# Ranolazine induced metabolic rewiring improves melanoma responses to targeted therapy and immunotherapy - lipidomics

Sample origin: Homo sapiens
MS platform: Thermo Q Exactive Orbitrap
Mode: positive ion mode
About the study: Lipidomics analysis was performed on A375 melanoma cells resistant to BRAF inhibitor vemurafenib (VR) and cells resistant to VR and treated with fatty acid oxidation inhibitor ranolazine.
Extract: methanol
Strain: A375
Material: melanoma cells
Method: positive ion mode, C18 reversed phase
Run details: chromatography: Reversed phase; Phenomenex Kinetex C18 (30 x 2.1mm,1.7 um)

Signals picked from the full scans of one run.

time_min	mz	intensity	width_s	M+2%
3.56	474.306	1.2e5	18	-
3.56	257.139	1.2e5	22	-
3.56	172.133	1.2e5	32	-
3.56	175.112	1.1e5	96	-
3.56	269.175	1.1e5	101	-
3.58	673.591	3.8e5	4	-
3.58	563.503	3.2e5	7	-
3.58	201.164	2.1e5	10	-
3.58	460.327	1.9e5	15	-
3.58	313.289	1.5e5	9	-
3.58	163.148	1.5e5	12	-
3.58	402.285	1.3e5	16	-
3.58	416.300	1.3e5	16	-
3.58	486.343	1.3e5	8	-
3.58	304.176	1.2e5	91	-
3.58	404.264	1.1e5	19	-
3.58	297.170	1.0e5	24	-
3.60	765.577	3.8e5	16	-
3.60	627.534	3.7e5	9	-
3.60	589.519	3.6e5	6	-
3.60	233.226	2.8e5	11	-
3.60	229.195	2.5e5	11	-
3.60	651.534	2.5e5	9	-
3.60	339.289	2.2e5	11	-
3.60	502.337	2.0e5	14	-
3.60	418.280	1.6e5	15	-
3.60	488.322	1.6e5	14	-
3.60	728.635	1.5e5	5	-
3.60	476.322	1.5e5	15	-
3.60	283.154	1.5e5	105	-
3.60	504.353	1.4e5	18	-
3.60	418.244	1.3e5	93	-
3.60	458.311	1.3e5	19	-
3.60	237.149	1.3e5	107	-
3.60	520.348	1.2e5	11	-
3.60	778.588	1.2e5	9	-
3.60	448.291	1.1e5	11	-
3.60	136.112	1.1e5	35	-
3.62	225.209	3.6e5	11	-
3.62	882.792	3.4e5	4	-
3.62	211.194	3.2e5	12	-
3.62	701.623	2.9e5	5	-
3.62	183.186	2.7e5	100	-
3.62	653.550	2.5e5	7	-
3.62	219.211	2.1e5	11	-
3.62	159.117	2.0e5	14	-
3.62	462.306	1.9e5	14	-
3.62	239.225	1.6e5	11	-
3.62	341.196	1.4e5	110	-
3.62	195.102	1.4e5	110	-
3.62	325.201	1.3e5	108	-
3.62	185.118	1.2e5	100	-
3.62	474.343	1.1e5	19	-
3.62	239.128	1.1e5	108	-
3.62	490.301	1.1e5	18	-
3.62	323.186	9.7e4	71	-
3.64	910.822	3.7e5	5	-
3.64	215.179	3.6e5	11	-
3.64	203.179	3.5e5	11	-
3.64	948.889	3.4e5	7	-
3.64	1370.253	3.2e5	5	-
3.64	135.117	3.1e5	12	-
3.64	591.535	3.0e5	7	-
3.64	273.257	2.7e5	11	-
3.64	247.242	2.7e5	10	-
3.64	149.132	2.7e5	11	-
3.64	834.791	2.6e5	6	-
3.64	189.164	2.4e5	11	-
3.64	974.905	2.3e5	9	-
3.64	383.367	2.2e5	9	-
3.64	133.101	1.6e5	11	-
3.64	217.195	1.6e5	11	-
3.64	432.295	1.6e5	18	-
3.64	532.349	1.6e5	11	-
3.64	392.228	1.6e5	106	-
3.64	560.380	1.4e5	12	-
3.64	145.101	1.3e5	15	-
3.64	490.338	1.3e5	16	-
3.64	460.290	1.3e5	18	-
3.64	311.186	1.2e5	103	-
3.64	462.270	1.2e5	16	-
3.64	135.084	1.2e5	102	-
3.64	253.144	1.2e5	121	-
3.64	187.148	1.1e5	10	-
3.64	271.154	1.1e5	96	-
3.64	301.289	1.1e5	7	-
3.66	1020.892	3.6e5	10	-
3.66	563.539	2.6e5	5	-
3.66	137.096	2.6e5	102	-
3.66	179.107	2.3e5	106	-
3.66	211.133	2.0e5	112	-
3.66	181.123	1.9e5	112	-
3.66	537.524	1.4e5	5	-
3.66	432.259	1.3e5	10	-
3.66	245.226	1.3e5	9	-
3.66	139.112	1.3e5	106	-
3.66	769.558	1.1e5	8	-
3.66	225.112	1.0e5	93	-
3.68	1060.923	3.7e5	5	-
3.68	169.170	2.8e5	98	-
